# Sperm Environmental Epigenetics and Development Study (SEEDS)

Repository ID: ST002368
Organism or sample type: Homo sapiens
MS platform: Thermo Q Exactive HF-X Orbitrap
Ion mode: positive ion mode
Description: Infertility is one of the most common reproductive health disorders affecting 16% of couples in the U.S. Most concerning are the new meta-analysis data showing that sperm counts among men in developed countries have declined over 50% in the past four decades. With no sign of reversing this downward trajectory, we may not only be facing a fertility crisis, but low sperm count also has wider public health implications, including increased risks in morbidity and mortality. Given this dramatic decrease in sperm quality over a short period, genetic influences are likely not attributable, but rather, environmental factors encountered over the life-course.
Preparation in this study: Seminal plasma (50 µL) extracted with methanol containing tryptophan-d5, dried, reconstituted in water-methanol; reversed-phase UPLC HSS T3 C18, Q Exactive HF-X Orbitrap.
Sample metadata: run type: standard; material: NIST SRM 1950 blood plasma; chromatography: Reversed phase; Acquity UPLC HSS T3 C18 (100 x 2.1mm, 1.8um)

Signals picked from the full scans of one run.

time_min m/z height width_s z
12.32 149.0123 1.1e8 20 -
12.32 139.0731 8.1e7 15 -
12.32 151.0054 2.6e7 22 -
12.34 118.1228 3.1e7 8 -
12.34 118.9791 2.3e7 14 -
12.34 134.1177 1.8e7 16 -
12.37 348.9901 4.2e7 8 1
12.37 327.0081 1.6e7 6 1
12.37 352.9842 1.3e7 6 1
12.45 288.2897 7.9e7 8 1
12.45 398.2416 6.6e7 5 1
12.55 149.0124 1.0e8 9 1
12.58 163.9768 2.5e7 35 -
12.58 173.0290 1.4e7 29 -
12.60 149.0123 1.1e8 17 1
12.60 151.0054 2.6e7 12 -
12.60 120.9795 2.3e7 13 -
12.60 168.9804 1.9e7 49 -
12.60 134.1177 1.8e7 12 -
12.63 139.0731 8.4e7 23 -
12.66 353.2299 1.4e7 5 1
12.71 288.2898 7.9e7 6 1
12.73 249.1098 5.0e7 4 1
12.73 195.1018 2.6e7 6 -
12.76 118.1228 3.0e7 7 -
12.78 120.9795 2.5e7 10 -
12.81 116.9860 5.9e7 9 -
12.81 286.1438 2.7e7 4 -
12.81 118.9792 2.3e7 14 -
12.81 134.1177 1.9e7 7 -
12.81 172.1697 1.8e7 4 -
12.88 311.1466 7.4e7 6 -
12.93 134.1177 1.9e7 6 -
12.96 120.9795 2.5e7 11 -
12.98 149.0123 1.1e8 26 -
12.98 166.9850 4.9e7 193 -
12.98 118.9791 2.2e7 12 -
12.98 168.9805 2.0e7 23 -
12.98 182.0238 1.7e7 35 -
12.98 163.9876 1.4e7 62 1
13.01 239.1619 4.1e7 11 -
13.09 120.9795 2.4e7 6 -
13.11 118.9792 2.2e7 17 -
13.14 118.1228 3.4e7 11 -
13.14 273.1098 1.9e7 6 -
13.19 116.9860 5.5e7 32 -
13.22 149.0123 1.1e8 25 -
13.22 139.0731 9.0e7 45 -
13.22 118.1227 3.6e7 21 -
13.22 151.0054 2.8e7 14 1
13.22 120.9795 2.6e7 12 -
13.22 196.0031 2.3e7 37 -
13.22 163.9768 2.1e7 18 -
13.22 182.0237 1.7e7 43 -
13.24 116.9861 5.1e7 8 -
13.30 353.2299 1.9e7 6 1
13.32 291.1204 3.1e7 5 -
13.40 249.1826 1.5e8 4 -
13.40 191.1796 4.2e7 4 -
13.40 223.2058 3.4e7 4 -
13.40 209.1901 2.8e7 4 -
13.40 135.1169 2.0e7 4 -
13.40 153.1276 1.5e7 4 -
13.45 316.3211 5.5e7 6 1
13.45 118.9791 2.2e7 7 -
13.47 134.1177 2.0e7 12 -
13.55 249.1825 1.9e8 6 1
13.55 191.1796 6.0e7 6 1
13.55 223.2057 4.5e7 6 1
13.55 209.1900 4.0e7 6 1
13.55 135.1169 2.8e7 6 -
13.55 153.1275 2.2e7 6 1
13.55 311.1529 1.3e7 8 1
13.57 120.9795 2.6e7 17 -
13.62 149.0123 1.0e8 18 -
13.62 139.0731 9.1e7 14 -
13.62 316.3211 4.9e7 6 1
13.62 118.1227 3.6e7 9 -
13.62 168.9804 2.3e7 37 -
13.75 116.9860 5.2e7 23 -
13.75 118.9792 2.2e7 12 -
13.75 293.2088 1.3e7 8 1
13.78 118.1228 3.7e7 12 -
13.78 120.9795 2.9e7 14 -
13.78 168.9804 2.2e7 17 -
13.78 134.1177 2.1e7 6 -
13.78 163.9768 1.7e7 16 -
13.78 99.0805 1.5e7 237 -
13.78 337.2350 1.5e7 6 1
13.78 163.9877 1.5e7 37 1
13.81 139.0731 9.0e7 11 1
13.81 151.0054 2.6e7 12 1
13.81 277.1799 1.7e7 8 -
13.86 235.1693 8.3e7 6 -
13.86 120.9794 2.6e7 12 -
13.88 134.1177 2.1e7 8 -
13.88 182.0238 1.5e7 16 -
13.88 337.2349 1.5e7 5 -
13.88 253.2139 1.3e7 9 -
13.96 118.1227 3.5e7 13 -
13.96 163.9877 1.5e7 16 -
13.99 118.9792 1.8e7 13 -
14.01 301.1411 1.7e7 6 -
14.04 116.9861 4.2e7 6 -
14.07 196.0031 1.6e7 9 -
14.12 366.3368 4.1e7 5 1
14.14 390.3367 1.6e7 6 1
14.14 163.9768 1.4e7 55 1
14.17 116.9860 4.2e7 9 -
14.19 149.0123 8.3e7 12 -
14.27 134.1177 2.2e7 25 -
14.27 196.0030 1.5e7 14 -
14.30 163.9876 1.5e7 19 -
14.30 182.0237 1.4e7 41 -
14.32 335.1252 1.5e8 5 1
14.32 342.3365 1.2e8 6 1
14.32 91.0543 2.3e7 5 -
14.32 313.1433 2.1e7 5 -
14.40 301.1410 1.7e8 6 1
14.40 149.0233 5.1e7 9 1
14.40 163.0390 2.9e7 9 1
14.40 181.0496 2.8e7 9 1
14.40 279.1591 2.5e7 6 1
14.43 120.9795 2.9e7 9 -
14.48 139.0731 9.2e7 41 -
14.48 149.0122 7.7e7 6 -
14.48 118.1227 3.8e7 8 -
14.48 120.9795 3.0e7 8 -
14.48 168.9804 2.4e7 31 -
14.48 134.1176 2.3e7 9 -
14.48 118.9791 1.8e7 8 -
14.48 163.9876 1.5e7 9 -
14.51 368.3522 2.4e7 6 1
14.53 339.2504 1.7e7 6 -
14.61 120.9795 3.1e7 5 -
14.61 151.0054 2.3e7 8 -
14.61 134.1176 2.3e7 6 -
14.66 116.9860 3.8e7 24 -
14.66 118.9791 1.9e7 28 -
14.69 139.0731 9.1e7 28 -
14.69 149.0123 7.5e7 19 -
14.69 166.9850 6.4e7 96 -
14.69 164.9846 5.2e7 38 -
14.69 120.9795 3.3e7 27 -
14.69 163.9876 1.6e7 11 1
14.80 149.0123 7.0e7 13 -
14.80 166.9850 6.4e7 14 -
14.80 164.9846 4.9e7 14 -
14.80 168.9804 2.6e7 25 -
14.80 151.0054 2.4e7 21 -
14.82 163.9876 1.6e7 13 1
14.88 370.3680 5.8e7 6 1
14.90 468.3088 3.3e7 5 -
14.93 118.1227 4.3e7 38 -
14.93 134.1176 2.5e7 11 -
14.93 182.0237 1.4e7 11 -
14.93 122.9750 1.3e7 14 -
14.93 199.0112 1.3e7 177 -
14.93 335.2191 1.3e7 6 1
14.98 139.0731 7.9e7 9 -
15.01 164.9846 4.9e7 28 -
15.01 168.9804 2.6e7 17 1
15.01 134.1176 2.5e7 11 -
15.01 163.9876 1.4e7 28 -
15.01 182.0237 1.3e7 28 -
15.01 122.9750 1.3e7 28 -
15.04 309.2036 6.4e7 6 -
15.04 120.9795 3.1e7 9 -
15.06 542.3248 3.9e7 5 1
15.06 518.3247 1.9e7 8 1
15.09 120.9795 3.2e7 17 -
15.09 425.2147 1.4e7 5 -
15.11 87.0805 2.5e7 11 -
15.16 494.3245 5.3e7 6 1
15.21 134.1176 2.7e7 6 -
15.21 116.9860 2.4e7 17 -
15.21 118.9791 1.6e7 17 -
15.24 118.1227 4.3e7 5 -
15.24 87.0805 3.5e7 15 -
15.27 542.3221 3.2e7 5 -
15.29 544.3403 5.6e7 4 1
15.32 139.0730 7.5e7 9 -
15.32 120.9795 3.1e7 6 -
15.37 166.9850 6.7e7 28 -
15.37 118.1227 4.6e7 10 -
15.37 134.1176 2.8e7 10 -
15.37 168.9804 2.6e7 10 -
15.37 151.0053 2.0e7 10 -
15.44 520.3401 1.6e9 5 1
15.44 544.3401 5.0e8 4 1
15.44 542.3220 1.7e8 5 1
15.44 568.3399 7.9e7 4 1
15.44 279.6469 4.1e7 5 2
15.44 288.6332 3.1e7 5 -
15.44 287.6330 2.4e7 5 -
15.46 566.3219 5.3e7 4 1
15.46 291.6468 1.7e7 5 2
15.46 300.6331 1.4e7 5 2
15.48 502.2930 3.3e7 8 -
15.48 478.2930 3.1e7 4 1
15.51 496.3401 1.8e8 4 1
15.51 518.3222 4.2e7 4 -
15.51 120.9794 2.3e7 12 -
15.51 184.0735 2.2e7 5 1
15.55 546.3560 1.7e7 4 -
15.58 465.2824 8.5e7 7 1
15.58 489.2825 6.2e7 6 1
15.58 134.1176 2.7e7 7 1
15.58 425.2897 2.4e7 8 1
15.58 407.2792 2.1e7 8 1
15.58 119.0856 1.9e7 6 -
15.58 449.2898 1.8e7 10 1
15.58 151.0053 1.7e7 10 -
15.58 293.1509 1.4e7 8 -
15.58 513.2827 1.4e7 6 1
15.60 139.0730 5.8e7 8 1
15.60 87.0805 4.6e7 25 -
15.60 118.1227 4.5e7 7 -
15.60 164.9846 4.3e7 12 -
15.66 496.3399 1.9e9 5 1
15.66 518.3219 1.9e8 5 1
15.66 267.6469 2.1e7 7 -
15.66 275.6330 1.5e7 5 2
15.66 104.1070 1.3e7 11 -
15.69 522.3557 5.6e7 4 1
15.71 546.3560 3.4e8 4 1
15.71 87.0805 4.7e7 5 -
15.71 118.1226 2.7e7 11 -
15.71 120.9794 2.3e7 14 -
15.71 301.6410 2.0e7 4 -
15.71 292.6547 1.8e7 4 -
15.71 300.6408 1.7e7 4 2
15.75 118.1227 4.4e7 10 -
15.75 164.9846 4.0e7 19 -
15.78 441.2824 1.7e8 6 1
15.78 401.2897 6.0e7 10 1
15.78 570.3558 1.7e7 7 -
15.78 383.2791 1.3e7 7 1
15.80 87.0805 5.8e7 7 -
15.85 522.3558 8.5e8 5 1
15.85 544.3377 1.6e8 5 1
15.85 289.6410 2.9e7 5 -
15.85 288.6408 2.5e7 5 2
15.85 280.6547 2.0e7 5 2
15.87 480.3087 2.7e7 6 1
15.89 87.0805 6.1e7 10 -
15.89 118.1227 5.0e7 10 -
15.89 120.9795 3.0e7 14 -
15.89 168.9804 2.5e7 24 -
15.89 449.2875 2.3e7 4 -
15.94 425.2661 6.7e7 4 1
15.94 480.3450 6.3e7 4 1
15.94 403.2842 1.9e7 4 -
15.97 401.2661 2.8e8 5 1
15.97 379.2840 1.1e8 5 1
15.97 263.2368 6.9e7 4 1
15.97 355.2841 6.0e7 4 1
15.97 337.2735 3.8e7 4 -
15.97 245.2263 3.0e7 4 1
15.97 287.2368 2.5e7 7 -
15.97 572.3714 2.1e7 5 -
15.99 377.2661 4.0e8 4 1
15.99 87.0805 6.8e7 6 -
15.99 510.3557 4.2e7 5 1
16.01 467.2981 4.7e7 9 1
16.01 134.1176 3.1e7 12 -
16.01 345.2511 2.2e7 4 -
16.01 129.0303 1.7e7 20 1
16.01 167.9828 1.6e7 23 -
16.01 325.2137 1.3e7 4 -
16.03 482.3607 6.4e7 4 1
16.03 118.1227 4.1e7 4 -
16.03 279.2318 1.5e7 5 1
16.03 301.2137 1.4e7 4 1
16.03 427.3049 1.3e7 15 1
16.05 353.2660 3.8e8 4 1
16.05 313.2735 1.9e8 4 1
16.05 548.3715 2.2e7 4 1
16.10 87.0805 7.4e7 13 -
16.10 164.9845 4.2e7 10 -
16.10 425.2872 3.6e7 6 -
16.10 506.3608 1.5e7 4 1
16.12 524.3714 6.4e7 4 -
16.12 139.0730 5.3e7 10 -
16.14 427.2819 2.6e7 7 -
16.17 508.3764 1.4e8 4 1
16.17 282.2790 2.2e7 4 -
16.19 353.2660 2.3e9 4 1
16.19 313.2735 6.6e8 4 1
16.19 331.2841 4.1e8 4 -
16.19 239.2369 6.4e7 4 -
16.19 464.3137 1.5e7 7 1
16.21 403.2818 1.0e8 4 1
16.21 381.2998 2.6e7 4 -
16.23 120.9795 3.4e7 10 -
16.25 524.3714 9.6e8 4 1
16.25 546.3533 1.7e8 4 1
16.25 104.1070 1.6e7 28 -
16.30 167.9828 2.4e7 11 -
16.32 379.2817 5.6e8 5 1
16.32 327.2292 7.5e7 5 -
16.32 305.2473 6.4e7 4 -
16.32 357.2997 6.0e7 5 1
16.32 339.2892 5.0e7 5 1
16.32 265.2524 4.2e7 5 1
16.32 134.1176 3.2e7 10 -
16.32 129.0303 2.1e7 11 -
16.35 469.3137 1.4e8 8 1
16.35 87.0805 8.2e7 11 -
16.35 337.1670 6.3e7 4 1
16.35 429.3210 3.8e7 8 1
16.35 335.1666 3.2e7 4 -
16.35 338.1649 2.1e7 4 -
16.35 303.2293 1.3e7 4 -
16.37 550.3871 1.4e7 4 -
16.44 164.9845 4.8e7 15 -
16.44 120.9795 4.2e7 6 -
16.44 139.0730 4.1e7 9 -
16.44 134.1176 3.6e7 13 -
16.44 367.2818 3.0e7 4 -
16.46 87.0805 8.5e7 9 -
16.46 399.2505 5.8e7 4 -
16.49 405.2976 1.5e7 9 -
16.51 375.2505 4.4e7 4 -
16.53 469.3289 1.3e7 9 1
16.56 87.0805 8.7e7 7 -
16.58 381.2973 5.0e8 4 -
16.58 455.3341 1.9e7 4 -
16.60 167.9827 5.4e7 17 -
16.63 87.0805 9.3e7 10 -
16.63 118.1227 6.5e7 11 -
16.63 453.3187 2.3e7 5 -
16.63 491.3708 1.5e7 10 1
16.68 341.3047 5.4e8 4 1
16.68 359.3152 3.4e8 4 1
16.68 267.2680 5.1e7 4 1
16.68 376.3420 2.2e7 4 -
16.68 299.2942 2.1e7 7 -
16.68 369.2997 1.9e7 7 -
16.68 95.0855 1.3e7 4 -
16.69 381.2972 2.5e9 4 1
16.69 739.6059 4.9e7 7 1
16.74 167.9828 6.5e7 7 -
16.74 164.9845 4.7e7 8 -
16.74 139.0730 3.1e7 6 -
16.74 129.0303 2.9e7 26 -
16.74 122.9749 2.1e7 7 -
16.77 151.0053 1.6e7 10 -
16.77 157.0836 1.4e7 9 -
16.79 134.1177 3.9e7 9 -
16.85 87.0805 9.6e7 11 -
16.87 413.2661 5.4e8 6 1
16.87 391.2840 1.2e8 6 1
16.87 181.0495 8.5e7 6 -
16.87 163.0390 8.3e7 6 -
16.90 120.9795 7.5e7 9 -
16.90 393.2974 3.9e7 6 -
16.92 341.2450 1.2e8 5 -
16.95 168.9803 7.3e7 23 -
16.95 129.0303 2.7e7 14 -
17.02 619.4912 2.3e7 6 1
17.02 104.1070 2.0e7 27 -
17.04 134.1176 5.5e7 21 -
17.04 121.9873 2.6e7 27 -
17.07 338.3414 7.1e8 4 1
17.07 360.3234 6.8e8 4 1
17.07 299.1388 8.1e7 6 -
17.07 583.2554 6.2e7 6 1
17.07 645.2922 2.0e7 6 1
17.07 585.2715 1.9e7 4 -
17.07 613.2658 1.5e7 6 -
17.07 581.2397 1.3e7 6 -
17.07 315.1337 1.3e7 6 -
17.09 409.3287 5.9e7 4 -
17.09 122.9749 3.8e7 21 -
17.11 87.0805 8.4e7 18 -
17.14 199.0111 4.5e7 29 -
17.14 74.0964 1.6e7 35 -
17.17 120.9794 9.9e7 9 -
17.19 87.0805 8.8e7 9 -
17.19 164.9845 6.3e7 29 -
17.19 134.1175 5.7e7 8 -
17.19 122.9749 4.0e7 6 -
17.19 192.0084 2.8e7 29 -
17.19 153.0057 2.0e7 32 -
17.19 379.2816 1.7e7 5 -
17.22 120.9795 1.0e8 8 -
17.22 118.1227 9.3e7 10 -
17.22 121.9873 2.7e7 8 -
17.22 83.0604 2.6e7 35 -
17.22 173.0288 1.9e7 33 -
17.25 441.2974 1.3e8 9 1
17.25 168.9803 8.3e7 14 -
17.25 129.0303 2.8e7 24 1
17.25 288.2895 1.9e7 96 -
17.25 151.0053 1.9e7 27 -
17.25 419.3154 1.5e7 9 1
17.35 122.9749 4.1e7 8 -
17.35 104.1070 1.9e7 50 -
17.38 118.1227 9.7e7 21 -
